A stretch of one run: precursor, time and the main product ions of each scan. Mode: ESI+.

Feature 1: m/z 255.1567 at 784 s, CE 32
peaks <- data.frame(mz = c(84.960, 222.994, 213.011, 241.005, 208.978, 226.981, 164.989, 194.999, 240.938, 190.970, 196.919, 196.958, 231.022, 146.978, 139.074, 168.925, 241.950, 182.999),
  i = c(100, 52, 47, 38, 31, 24, 22, 20, 18, 14, 14, 12, 11, 11, 10, 9, 9, 9))

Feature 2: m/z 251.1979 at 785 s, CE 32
peaks <- data.frame(mz = c(98.984, 173.012, 149.024, 161.012, 206.977, 236.985, 188.967, 218.975, 135.079, 99.080, 219.055, 84.959, 219.015, 143.000, 233.149, 177.055, 174.990, 95.085),
  i = c(100, 51, 46, 33, 25, 21, 19, 17, 17, 16, 15, 14, 14, 13, 13, 12, 12, 11))

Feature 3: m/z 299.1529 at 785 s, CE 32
peaks <- data.frame(mz = c(285.137, 267.127, 281.191, 255.126, 215.143, 237.118, 159.081),
  i = c(100, 32, 8, 7, 7, 4, 4))

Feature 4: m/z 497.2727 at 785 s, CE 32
peaks <- data.frame(mz = c(497.273, 83.060, 454.898, 381.202, 225.098, 89.099, 66.047),
  i = c(100, 15, 6, 4, 3, 3, 3))

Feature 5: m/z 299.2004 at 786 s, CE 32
peaks <- data.frame(mz = c(285.137, 299.203, 267.128, 281.189, 215.143, 255.125, 159.081, 211.111),
  i = c(100, 58, 32, 11, 9, 7, 5, 4))

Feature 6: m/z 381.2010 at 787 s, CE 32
peaks <- data.frame(mz = c(381.202, 363.191, 341.209, 312.134),
  i = c(100, 8, 4, 1))

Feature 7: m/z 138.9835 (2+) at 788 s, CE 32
peaks <- data.frame(mz = c(172.635, 63.033),
  i = c(100, 82))

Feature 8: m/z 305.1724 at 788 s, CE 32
peaks <- data.frame(mz = c(218.869, 220.884, 202.872, 219.874, 201.866, 290.962, 67.935, 203.879, 51.940, 234.899, 84.938, 242.903, 276.853, 273.107, 230.866, 216.890, 84.960, 221.883),
  i = c(100, 99, 59, 26, 25, 24, 23, 22, 18, 15, 12, 12, 12, 11, 10, 10, 9, 7))

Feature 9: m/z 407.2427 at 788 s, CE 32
peaks <- data.frame(mz = c(375.185, 393.195, 357.173, 267.090, 249.080),
  i = c(100, 67, 21, 15, 6))

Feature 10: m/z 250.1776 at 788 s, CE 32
peaks <- data.frame(mz = c(149.023, 250.180, 177.055, 98.984, 161.011, 173.010, 80.948),
  i = c(100, 81, 20, 9, 6, 5, 4))

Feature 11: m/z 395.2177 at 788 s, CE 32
peaks <- data.frame(mz = c(381.202, 363.191, 85.029),
  i = c(100, 34, 12))

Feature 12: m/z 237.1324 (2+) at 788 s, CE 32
peaks <- data.frame(mz = c(223.064, 207.071, 73.047, 219.138, 107.052, 207.033, 91.057, 59.266, 84.960, 191.143, 59.273, 225.083, 95.086),
  i = c(100, 21, 11, 11, 11, 7, 5, 5, 5, 5, 5, 4, 4))

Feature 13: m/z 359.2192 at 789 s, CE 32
peaks <- data.frame(mz = c(359.219, 341.210),
  i = c(100, 1))

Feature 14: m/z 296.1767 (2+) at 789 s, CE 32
peaks <- data.frame(mz = c(85.029, 299.062, 281.914, 235.666, 195.875, 251.865, 60.081, 213.886, 250.903, 81.070, 225.886, 95.086, 201.866, 133.102, 79.055, 268.822, 84.959, 283.037),
  i = c(100, 68, 56, 38, 36, 24, 22, 22, 21, 20, 20, 20, 19, 19, 18, 17, 15, 15))

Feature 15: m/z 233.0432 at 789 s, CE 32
peaks <- data.frame(mz = c(201.045, 173.049, 219.020, 155.038, 84.960, 205.011, 191.059, 99.080, 189.016, 100.991, 183.034, 56.965, 187.000, 171.007, 175.003, 219.059),
  i = c(100, 84, 29, 28, 19, 15, 13, 12, 10, 10, 7, 6, 6, 6, 5, 5))

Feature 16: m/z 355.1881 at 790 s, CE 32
peaks <- data.frame(mz = c(355.186, 88.801, 88.791, 341.235, 139.073),
  i = c(100, 1, 1, 1, 1))

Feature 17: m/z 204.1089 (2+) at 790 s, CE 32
peaks <- data.frame(mz = c(189.975, 175.961, 190.995, 126.056, 143.973, 125.963, 84.960, 188.100, 157.952, 197.102, 187.977, 161.983, 158.116, 143.996, 128.004, 142.965, 134.063, 128.981),
  i = c(100, 94, 76, 75, 66, 53, 48, 36, 35, 32, 28, 25, 22, 21, 20, 20, 19, 16))

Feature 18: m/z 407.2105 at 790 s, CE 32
peaks <- data.frame(mz = c(375.184, 393.195, 407.214, 389.204, 357.173, 405.220, 387.209, 267.088),
  i = c(100, 97, 42, 27, 23, 23, 5, 5))

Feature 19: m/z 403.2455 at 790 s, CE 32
peaks <- data.frame(mz = c(403.246, 385.233),
  i = c(100, 3))

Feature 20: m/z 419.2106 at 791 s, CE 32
peaks <- data.frame(mz = c(401.200, 331.194, 293.106, 349.207, 405.221, 211.063, 311.117, 239.062, 383.192, 249.082, 193.055, 275.097, 189.007, 375.222, 213.081, 267.093, 227.061, 221.049),
  i = c(100, 55, 37, 33, 23, 22, 22, 19, 17, 16, 15, 13, 13, 10, 10, 10, 9, 9))

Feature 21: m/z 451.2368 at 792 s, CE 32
peaks <- data.frame(mz = c(419.211, 401.201, 437.219, 331.195, 349.205, 293.107, 383.185, 311.114, 267.088, 351.128, 239.058, 357.185, 211.062),
  i = c(100, 44, 32, 19, 16, 13, 9, 8, 6, 6, 5, 5, 4))

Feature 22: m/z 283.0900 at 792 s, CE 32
peaks <- data.frame(mz = c(251.170, 174.102, 84.960, 206.091, 66.008, 185.134, 265.188, 173.095, 105.071, 149.098, 80.949, 269.894, 95.085, 69.070, 89.059),
  i = c(100, 92, 70, 65, 51, 38, 37, 28, 23, 21, 20, 19, 18, 17, 16))

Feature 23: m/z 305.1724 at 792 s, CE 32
peaks <- data.frame(mz = c(218.868, 220.884, 202.873, 219.873, 290.966, 201.866, 203.878, 67.934, 234.897, 276.854, 51.940, 221.882, 84.959, 242.902, 258.840, 230.867, 91.054, 248.873),
  i = c(100, 96, 64, 32, 23, 23, 18, 17, 16, 14, 13, 12, 10, 9, 9, 8, 7, 7))

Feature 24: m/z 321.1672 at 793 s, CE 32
peaks <- data.frame(mz = c(289.141, 306.941, 206.888, 204.874, 72.937, 84.959, 110.906),
  i = c(100, 54, 43, 42, 40, 34, 28))

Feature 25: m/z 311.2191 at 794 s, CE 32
peaks <- data.frame(mz = c(311.221, 296.918, 84.960, 80.948, 284.882, 208.884, 225.045, 218.872, 206.868, 202.875, 96.938, 85.028, 82.945, 113.966),
  i = c(100, 4, 4, 4, 4, 3, 3, 3, 3, 3, 2, 2, 2, 2))

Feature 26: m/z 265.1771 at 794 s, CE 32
peaks <- data.frame(mz = c(220.995, 227.951, 202.984, 251.008, 146.976, 232.995, 84.960, 237.909, 250.903, 95.085, 208.884, 190.985, 96.938, 234.961, 128.963, 176.901, 232.934, 190.868),
  i = c(100, 62, 58, 51, 43, 35, 30, 30, 29, 27, 26, 25, 23, 23, 23, 20, 18, 17))

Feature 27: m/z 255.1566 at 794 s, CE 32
peaks <- data.frame(mz = c(84.960, 222.995, 213.011, 255.157, 208.979, 241.005, 226.984, 195.000, 164.990, 240.939, 139.074, 190.970, 146.979, 196.957, 183.001, 231.021, 196.920, 80.949),
  i = c(100, 61, 56, 53, 47, 43, 29, 28, 27, 20, 16, 14, 14, 13, 12, 12, 12, 10))

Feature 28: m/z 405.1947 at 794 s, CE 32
peaks <- data.frame(mz = c(373.169, 355.157, 391.168, 252.970, 305.226),
  i = c(100, 37, 28, 7, 7))

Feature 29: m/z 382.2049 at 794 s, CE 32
peaks <- data.frame(mz = c(382.201, 336.197, 132.012, 308.168, 302.789),
  i = c(100, 39, 39, 37, 14))

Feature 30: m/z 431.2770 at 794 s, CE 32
peaks <- data.frame(mz = c(431.279, 399.168, 191.544, 122.165),
  i = c(100, 5, 4, 4))

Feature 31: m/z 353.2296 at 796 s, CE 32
peaks <- data.frame(mz = c(353.230, 353.433, 353.019),
  i = c(100, 1, 1))

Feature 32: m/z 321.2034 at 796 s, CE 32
peaks <- data.frame(mz = c(233.105, 303.222, 206.889, 289.117, 215.097, 222.881, 306.939, 204.873, 231.069, 220.866, 256.026),
  i = c(100, 95, 66, 63, 53, 51, 44, 43, 41, 38, 31))

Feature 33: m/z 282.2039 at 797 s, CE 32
peaks <- data.frame(mz = c(250.177, 218.055, 84.960, 177.989, 161.994, 254.077),
  i = c(100, 11, 6, 5, 5, 5))

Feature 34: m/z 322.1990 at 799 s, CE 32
peaks <- data.frame(mz = c(322.197, 208.884, 308.934, 218.869, 190.874, 72.937, 220.882, 206.865, 163.006, 248.877, 224.880, 102.947, 143.956, 84.938, 260.879, 61.006, 55.935),
  i = c(100, 52, 40, 24, 24, 14, 14, 13, 7, 7, 7, 6, 6, 6, 6, 5, 5))

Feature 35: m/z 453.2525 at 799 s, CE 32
peaks <- data.frame(mz = c(421.226, 359.188, 439.237, 377.197, 403.214, 385.202, 341.179, 453.252, 367.191, 80.948, 208.884, 446.678, 389.214, 56.033),
  i = c(100, 96, 64, 29, 16, 12, 11, 8, 8, 7, 6, 6, 5, 5))

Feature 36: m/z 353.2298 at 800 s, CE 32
peaks <- data.frame(mz = c(353.230),
  i = c(100))

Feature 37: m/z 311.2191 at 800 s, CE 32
peaks <- data.frame(mz = c(311.219, 279.210),
  i = c(100, 2))

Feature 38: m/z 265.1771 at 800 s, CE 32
peaks <- data.frame(mz = c(220.995, 227.952, 84.960, 202.985, 146.974, 251.005, 236.956, 208.882, 232.994, 176.899, 190.986, 220.947, 209.120, 223.132, 194.910, 237.908, 96.938, 232.934),
  i = c(100, 88, 67, 66, 61, 51, 46, 40, 40, 37, 35, 35, 33, 32, 30, 30, 26, 25))

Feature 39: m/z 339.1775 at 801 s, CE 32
peaks <- data.frame(mz = c(339.177, 211.097, 310.934, 202.873, 322.952, 220.882, 281.101, 218.868, 304.940, 209.085, 80.948),
  i = c(100, 48, 27, 25, 23, 22, 16, 16, 12, 10, 10))

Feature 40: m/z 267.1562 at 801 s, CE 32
peaks <- data.frame(mz = c(149.060, 106.965, 253.139, 84.960, 105.034, 141.127, 81.071, 238.965, 57.070, 252.899, 120.003, 222.888),
  i = c(100, 52, 36, 36, 31, 27, 23, 21, 21, 18, 16, 16))

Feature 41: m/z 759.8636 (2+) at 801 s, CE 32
peaks <- data.frame(mz = c(598.890, 439.916, 599.889, 757.861, 596.892, 405.872, 584.897, 440.923, 453.927, 435.919, 377.881, 437.918, 951.141, 920.833, 291.805, 1228.518, 108.062, 129.548),
  i = c(100, 49, 36, 27, 22, 16, 14, 12, 11, 9, 9, 8, 7, 7, 7, 7, 7, 7))

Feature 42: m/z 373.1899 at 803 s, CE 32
peaks <- data.frame(mz = c(373.189, 80.947, 201.076, 219.089, 99.862),
  i = c(100, 4, 4, 3, 2))

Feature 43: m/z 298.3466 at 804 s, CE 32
peaks <- data.frame(mz = c(298.348, 253.866, 284.031, 283.912, 84.960, 282.052, 158.190, 286.049, 57.935, 186.224, 267.885, 203.867, 265.901, 270.815, 227.887, 265.147, 271.876),
  i = c(100, 20, 6, 6, 5, 4, 3, 3, 3, 3, 3, 3, 3, 3, 2, 2, 2))

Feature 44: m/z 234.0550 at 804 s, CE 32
peaks <- data.frame(mz = c(145.049, 202.049, 174.052, 84.960, 72.937, 90.948, 173.049, 220.025, 156.038, 158.974, 206.012, 55.935, 102.948, 192.060, 201.042, 142.978, 206.927, 56.966),
  i = c(100, 98, 66, 42, 34, 34, 33, 25, 23, 23, 22, 21, 18, 17, 16, 16, 15, 14))

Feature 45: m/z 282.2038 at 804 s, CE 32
peaks <- data.frame(mz = c(250.178, 84.960, 253.883, 179.882),
  i = c(100, 14, 6, 4))

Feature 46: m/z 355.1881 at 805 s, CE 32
peaks <- data.frame(mz = c(323.159, 234.458, 51.082),
  i = c(100, 81, 60))

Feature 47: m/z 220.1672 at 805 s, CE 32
peaks <- data.frame(mz = c(220.170, 163.007, 205.123, 175.006, 206.015, 84.960, 174.011, 99.082, 144.996, 192.023, 145.967, 162.014, 57.070, 173.979, 186.908, 72.937),
  i = c(100, 13, 12, 10, 9, 9, 8, 8, 6, 6, 6, 6, 4, 4, 4, 4))

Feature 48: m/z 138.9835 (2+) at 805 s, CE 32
peaks <- data.frame(mz = c(265.973, 193.360, 56.918),
  i = c(100, 89, 87))

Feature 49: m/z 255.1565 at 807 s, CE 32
peaks <- data.frame(mz = c(84.960, 222.995, 213.010, 208.979, 241.005, 226.984, 195.000, 164.988, 139.074, 196.957, 190.970, 240.939, 183.000, 199.134, 80.948, 231.023, 146.978, 196.920),
  i = c(100, 56, 52, 37, 35, 25, 24, 19, 15, 14, 13, 13, 13, 12, 11, 10, 10, 10))

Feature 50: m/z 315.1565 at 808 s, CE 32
peaks <- data.frame(mz = c(315.153, 297.180, 301.049, 301.110, 80.947, 93.069, 206.926, 279.169, 91.053, 84.959, 116.965),
  i = c(100, 9, 5, 5, 5, 4, 3, 3, 3, 3, 3))

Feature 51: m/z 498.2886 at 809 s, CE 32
peaks <- data.frame(mz = c(337.251, 104.107, 462.263, 498.288, 80.947, 319.244),
  i = c(100, 66, 62, 56, 55, 41))

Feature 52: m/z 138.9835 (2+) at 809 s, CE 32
peaks <- data.frame(mz = c(51.986, 90.351),
  i = c(100, 85))

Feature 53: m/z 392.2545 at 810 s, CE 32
peaks <- data.frame(mz = c(308.196, 374.244, 57.070, 207.113, 224.139, 149.024, 149.061, 150.028, 291.082, 80.949, 302.800),
  i = c(100, 74, 56, 23, 16, 15, 8, 6, 5, 5, 5))

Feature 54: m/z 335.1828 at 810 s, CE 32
peaks <- data.frame(mz = c(317.178, 299.203, 193.085, 220.106, 302.779, 77.082, 303.144, 132.127),
  i = c(100, 55, 25, 23, 16, 15, 13, 11))

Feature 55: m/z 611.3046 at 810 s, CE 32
peaks <- data.frame(mz = c(611.304, 423.199, 211.093, 437.217, 184.074, 197.079, 227.129, 125.097, 213.113, 80.948, 67.919, 437.088),
  i = c(100, 26, 14, 12, 8, 6, 6, 4, 4, 4, 3, 3))

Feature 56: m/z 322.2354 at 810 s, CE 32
peaks <- data.frame(mz = c(290.209, 322.237, 208.883, 308.935, 190.875, 72.937, 218.869, 206.869, 220.884),
  i = c(100, 89, 23, 15, 9, 7, 5, 5, 4))

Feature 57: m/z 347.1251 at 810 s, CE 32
peaks <- data.frame(mz = c(233.066, 291.114, 188.914, 206.923, 298.810),
  i = c(100, 88, 67, 66, 49))

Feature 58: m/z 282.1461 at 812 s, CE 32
peaks <- data.frame(mz = c(250.178, 253.881, 84.960, 80.948),
  i = c(100, 9, 7, 6))

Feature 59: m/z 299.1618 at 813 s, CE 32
peaks <- data.frame(mz = c(299.162, 299.320, 299.037),
  i = c(100, 1, 1))

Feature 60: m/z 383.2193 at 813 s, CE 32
peaks <- data.frame(mz = c(383.220, 365.207),
  i = c(100, 2))

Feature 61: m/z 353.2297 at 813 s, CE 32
peaks <- data.frame(mz = c(353.233, 181.086, 266.986, 84.960, 80.948, 288.188),
  i = c(100, 3, 2, 1, 1, 1))

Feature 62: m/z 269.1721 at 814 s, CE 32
peaks <- data.frame(mz = c(269.176, 237.148, 210.936, 173.049, 80.948, 222.898, 175.045, 240.911, 228.947, 84.960, 255.970, 193.057, 251.201, 196.921, 233.067, 109.101, 81.070, 224.882),
  i = c(100, 58, 46, 18, 17, 16, 15, 14, 14, 13, 10, 10, 9, 8, 7, 7, 7, 6))

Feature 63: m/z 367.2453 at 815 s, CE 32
peaks <- data.frame(mz = c(367.246, 80.948, 335.217, 302.788, 65.068),
  i = c(100, 3, 3, 2, 1))

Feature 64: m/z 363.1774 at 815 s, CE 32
peaks <- data.frame(mz = c(363.174, 331.151, 303.159, 52.062, 97.078),
  i = c(100, 9, 5, 4, 4))

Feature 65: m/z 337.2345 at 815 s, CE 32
peaks <- data.frame(mz = c(218.868, 220.885, 202.873, 208.885, 290.961, 308.971, 308.902, 190.874, 322.924, 258.862, 219.874, 319.233, 230.868, 80.948, 232.884, 51.940, 107.084, 262.899),
  i = c(100, 56, 55, 35, 28, 26, 25, 25, 21, 20, 19, 18, 15, 13, 13, 11, 10, 9))

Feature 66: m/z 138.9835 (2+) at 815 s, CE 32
peaks <- data.frame(mz = c(95.705, 77.972, 140.960, 74.930, 222.397),
  i = c(100, 99, 98, 98, 92))

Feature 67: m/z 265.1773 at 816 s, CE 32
peaks <- data.frame(mz = c(220.996, 84.960, 251.009, 227.953, 146.974, 236.958, 202.986, 208.885, 232.999, 206.871, 190.986, 96.938, 237.909, 57.070, 72.936, 106.962, 109.101, 69.069),
  i = c(100, 60, 57, 54, 53, 52, 49, 42, 35, 35, 34, 33, 29, 22, 21, 20, 19, 18))

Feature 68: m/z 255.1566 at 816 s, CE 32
peaks <- data.frame(mz = c(84.960, 222.994, 213.010, 241.005, 208.979, 194.999, 226.983, 164.987, 240.940, 196.957, 139.073, 190.969, 183.000, 146.979, 80.948, 231.023, 196.919, 168.926),
  i = c(100, 53, 48, 45, 34, 27, 26, 20, 15, 15, 13, 12, 11, 10, 10, 9, 8, 7))

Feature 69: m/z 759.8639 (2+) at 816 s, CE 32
peaks <- data.frame(mz = c(598.890, 439.914, 599.883, 757.857, 405.879, 596.891, 453.923, 584.893, 435.922, 920.832, 600.882, 440.918, 759.868, 597.906, 612.880, 291.810, 755.869, 437.925),
  i = c(100, 42, 31, 24, 16, 15, 13, 12, 11, 11, 10, 10, 9, 9, 8, 8, 7, 7))

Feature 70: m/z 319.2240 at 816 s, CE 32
peaks <- data.frame(mz = c(319.222, 220.884, 218.868, 202.873, 98.984, 287.153, 84.960, 304.939, 219.873, 201.866, 203.879, 305.159, 301.216, 221.883, 84.938, 216.891, 234.899, 102.948),
  i = c(100, 78, 64, 53, 46, 34, 29, 25, 17, 16, 16, 15, 13, 13, 10, 10, 9, 9))

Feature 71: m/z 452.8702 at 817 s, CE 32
peaks <- data.frame(mz = c(452.870, 80.948, 68.073),
  i = c(100, 19, 18))

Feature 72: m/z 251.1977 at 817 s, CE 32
peaks <- data.frame(mz = c(98.984, 173.011, 251.200, 161.012, 206.982, 219.017, 149.024, 158.996, 223.075, 219.056, 99.081, 143.000, 188.970, 80.948, 167.086, 218.977, 236.988, 173.043),
  i = c(100, 74, 71, 55, 33, 24, 22, 22, 20, 20, 19, 18, 16, 16, 15, 15, 15, 14))

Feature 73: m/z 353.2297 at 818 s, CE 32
peaks <- data.frame(mz = c(353.232, 321.216, 302.780, 278.210, 292.340, 224.817, 211.148),
  i = c(100, 3, 2, 2, 2, 2, 2))

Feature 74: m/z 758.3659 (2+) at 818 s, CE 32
peaks <- data.frame(mz = c(598.893, 439.917, 599.891, 596.894, 184.074, 437.917, 917.825, 584.890, 302.800, 453.924, 454.948, 612.895, 597.906, 292.808, 826.094, 407.848, 761.875, 379.845),
  i = c(100, 69, 53, 44, 23, 23, 20, 17, 17, 16, 15, 15, 14, 12, 12, 11, 11, 11))

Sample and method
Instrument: Thermo Q Exactive HF-X Orbitrap
Run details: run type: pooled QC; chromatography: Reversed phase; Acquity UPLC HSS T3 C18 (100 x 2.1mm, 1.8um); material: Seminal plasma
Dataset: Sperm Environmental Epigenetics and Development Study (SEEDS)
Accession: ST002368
